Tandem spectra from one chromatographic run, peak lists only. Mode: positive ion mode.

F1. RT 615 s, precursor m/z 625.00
69.9939 16, 84.9598 42, 91.0547 14, 95.0861 13, 98.9620 62, 100.0767 34, 100.9585 26, 124.0876 20, 124.9655 16, 186.1873 12, 201.0469 65, 229.1413 12, 260.1077 14, 278.2487 24, 279.0941 74, 280.0974 14, 290.2494 20, 291.2366 14, 301.0762 27, 302.2468 16, 315.2303 13, 319.2241 30, 321.2392 13, 327.2309 24, 355.2809 18, 371.1635 38, 463.3037 41, 467.2057 43, 469.1227 23, 507.3297 100, 508.3333 26, 551.3561 89, 552.3596 25, 595.3810 61, 596.3860 20, 615.3162 15

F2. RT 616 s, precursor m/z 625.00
69.9936 19, 84.9601 42, 91.0541 11, 95.0864 11, 98.9618 67, 100.0760 39, 100.9575 22, 124.0873 23, 124.9659 29, 133.0865 16, 186.1859 14, 201.0474 62, 229.1415 15, 278.2487 23, 279.0939 68, 280.0959 11, 290.2489 25, 301.0761 25, 302.2478 14, 319.2245 29, 327.2301 29, 355.2819 18, 365.1457 13, 371.1633 48, 382.2333 11, 388.3963 11, 463.3026 28, 467.2060 49, 469.1214 32, 507.3285 97, 508.3334 23, 551.3544 100, 552.3594 29, 595.3823 84, 596.3790 14, 615.3115 14

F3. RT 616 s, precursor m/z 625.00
69.9936 20, 84.9598 43, 91.0535 10, 95.0856 14, 98.9618 71, 100.0762 38, 100.9568 29, 109.1016 10, 124.0870 21, 124.9649 20, 133.0881 17, 201.0466 72, 229.1402 16, 278.2480 23, 279.0937 73, 280.0975 14, 290.2481 24, 291.2317 13, 301.0765 27, 302.2474 13, 319.2238 29, 327.2305 34, 335.2218 10, 355.2816 18, 365.1466 17, 371.1632 62, 463.3044 21, 467.2057 51, 469.1207 38, 507.3285 83, 508.3330 22, 551.3547 100, 552.3591 26, 595.3815 81, 596.3856 26, 615.3145 12

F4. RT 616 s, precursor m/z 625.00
69.9940 19, 84.9602 47, 91.0544 13, 95.0863 13, 98.9619 70, 100.0756 39, 100.9574 28, 124.0875 24, 124.9654 20, 133.0869 13, 201.0467 68, 229.1412 13, 278.2491 21, 279.0939 67, 280.0950 11, 290.2482 24, 301.0769 26, 302.2495 12, 311.2573 17, 319.2242 25, 327.2298 29, 355.2816 15, 365.1484 24, 371.1630 77, 372.1659 11, 463.3030 17, 467.2065 52, 468.2086 12, 469.1214 35, 507.3289 68, 508.3351 18, 551.3553 100, 552.3598 26, 595.3813 91, 596.3842 29, 615.3121 13

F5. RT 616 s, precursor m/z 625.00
69.9936 17, 84.9606 44, 91.0552 11, 98.9614 59, 100.0762 34, 100.9579 25, 124.0868 18, 124.9647 17, 133.0877 22, 201.0469 69, 229.1411 15, 278.2495 20, 279.0940 74, 280.0974 12, 290.2491 25, 291.2322 12, 301.0761 25, 302.2488 11, 311.2556 16, 319.2256 35, 321.2412 13, 327.2295 31, 355.2817 12, 365.1463 25, 371.1644 100, 372.1671 17, 381.1702 14, 463.3051 19, 467.2058 49, 469.1221 36, 507.3293 55, 508.3320 12, 551.3569 97, 552.3586 26, 595.3815 97, 596.3862 33

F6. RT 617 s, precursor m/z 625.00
69.9939 16, 84.9599 36, 91.0549 10, 95.0857 10, 98.9618 57, 100.0760 31, 100.9568 20, 124.0872 21, 124.9651 21, 133.0861 18, 201.0466 66, 229.1409 11, 278.2480 16, 279.0937 68, 280.0980 12, 290.2479 20, 291.2304 11, 301.0759 26, 302.2488 10, 311.2542 13, 319.2243 23, 321.2393 12, 327.2296 21, 355.2830 13, 365.1453 24, 371.1635 100, 372.1653 17, 381.1694 14, 463.3036 15, 467.2053 43, 469.1216 21, 507.3285 38, 551.3550 79, 552.3592 19, 595.3809 92, 596.3859 27

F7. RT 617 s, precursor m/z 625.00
69.9941 14, 84.9600 28, 95.0861 9, 98.9618 46, 100.0764 27, 100.9568 17, 109.1014 8, 124.0874 16, 124.9651 14, 133.0858 11, 133.0994 8, 201.0470 54, 229.1417 11, 278.2486 15, 279.0935 59, 280.0994 11, 290.2489 17, 291.2310 9, 301.0758 19, 302.2473 8, 311.2571 16, 319.2253 19, 327.2296 15, 355.2824 9, 365.1451 27, 371.1631 100, 372.1673 14, 381.1683 14, 463.3049 9, 467.2061 31, 469.1196 10, 507.3285 24, 551.3550 52, 552.3591 14, 595.3815 68, 596.3871 22

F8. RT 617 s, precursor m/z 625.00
69.9943 15, 84.9600 27, 91.0548 8, 95.0858 7, 98.9619 48, 100.0762 26, 100.9576 17, 124.0866 16, 124.9652 14, 133.0865 14, 177.1132 7, 201.0468 49, 229.1422 10, 278.2493 15, 279.0946 60, 280.0998 9, 290.2491 16, 291.2345 8, 301.0765 22, 302.2499 8, 311.2532 17, 319.2249 19, 321.2415 8, 327.2311 10, 355.2808 8, 365.1469 33, 371.1630 100, 372.1674 17, 381.1694 18, 383.1190 10, 467.2068 26, 507.3290 20, 551.3549 39, 552.3591 10, 595.3823 62, 596.3840 18

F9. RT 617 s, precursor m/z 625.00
69.9940 11, 84.9598 24, 91.0546 8, 95.0864 7, 98.9619 38, 100.0759 23, 100.9573 14, 124.0869 12, 124.9651 11, 133.0882 13, 201.0466 44, 203.0642 7, 229.1433 8, 278.2491 10, 279.0945 44, 280.0961 7, 290.2491 14, 291.2332 7, 301.0760 16, 302.2498 6, 311.2545 11, 319.2245 16, 321.2366 8, 340.3951 7, 355.2813 7, 365.1459 29, 371.1634 100, 372.1666 17, 381.1698 14, 383.1210 7, 467.2066 19, 507.3269 12, 551.3560 23, 552.3593 7, 595.3807 43, 596.3872 14

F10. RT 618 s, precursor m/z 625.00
69.9941 10, 84.9600 21, 91.0547 8, 95.0859 7, 98.9617 38, 100.0764 22, 100.9580 16, 124.0875 12, 124.9653 12, 133.0863 10, 201.0466 41, 228.2340 12, 229.1414 8, 278.2479 10, 279.0942 43, 290.2473 12, 291.2354 6, 301.0765 14, 311.2562 12, 319.2248 15, 321.2373 8, 340.3947 15, 355.2828 9, 365.1463 32, 371.1633 100, 372.1671 17, 373.1629 6, 381.1688 17, 383.1199 8, 387.1393 6, 424.1478 8, 467.2057 16, 507.3279 11, 551.3538 16, 595.3820 35, 596.3823 11

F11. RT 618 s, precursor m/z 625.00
69.9940 9, 84.9599 16, 98.9618 35, 100.0763 18, 100.9571 10, 124.0876 10, 124.9654 10, 133.0863 9, 201.0469 33, 228.2346 13, 229.1415 7, 278.2494 9, 279.0945 37, 290.2487 10, 301.0760 14, 302.2480 6, 311.2555 12, 319.2234 14, 321.2417 7, 340.3945 38, 341.4009 8, 349.1726 6, 355.2835 8, 365.1454 28, 371.1635 100, 372.1666 15, 381.1696 14, 383.1206 7, 441.2621 6, 463.2778 6, 467.2057 10, 485.2890 6, 507.3340 6, 551.3560 13, 595.3801 22, 596.3890 6

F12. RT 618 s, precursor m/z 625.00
69.9937 10, 84.9599 19, 91.0544 6, 98.9616 31, 100.0758 19, 100.9574 13, 124.0865 10, 124.9641 9, 133.0876 9, 201.0468 34, 228.2327 14, 229.1410 6, 278.2484 10, 279.0938 34, 280.0974 8, 290.2498 12, 297.2394 7, 301.0769 13, 302.2494 6, 311.2563 11, 319.2252 14, 321.2366 8, 340.3945 69, 341.3978 16, 349.1699 6, 355.2822 7, 365.1457 31, 371.1628 100, 372.1665 19, 381.1692 16, 383.1195 11, 463.2764 7, 467.2065 7, 485.2895 7, 551.3524 10, 595.3788 20

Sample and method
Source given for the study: cover crops
Preparation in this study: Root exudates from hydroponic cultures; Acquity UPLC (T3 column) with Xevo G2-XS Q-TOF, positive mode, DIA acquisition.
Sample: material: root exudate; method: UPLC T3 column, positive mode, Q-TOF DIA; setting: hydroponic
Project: CoverCrop RootExudates LCMS/MS DIA
Keywords: cover crops, root exudates
Repository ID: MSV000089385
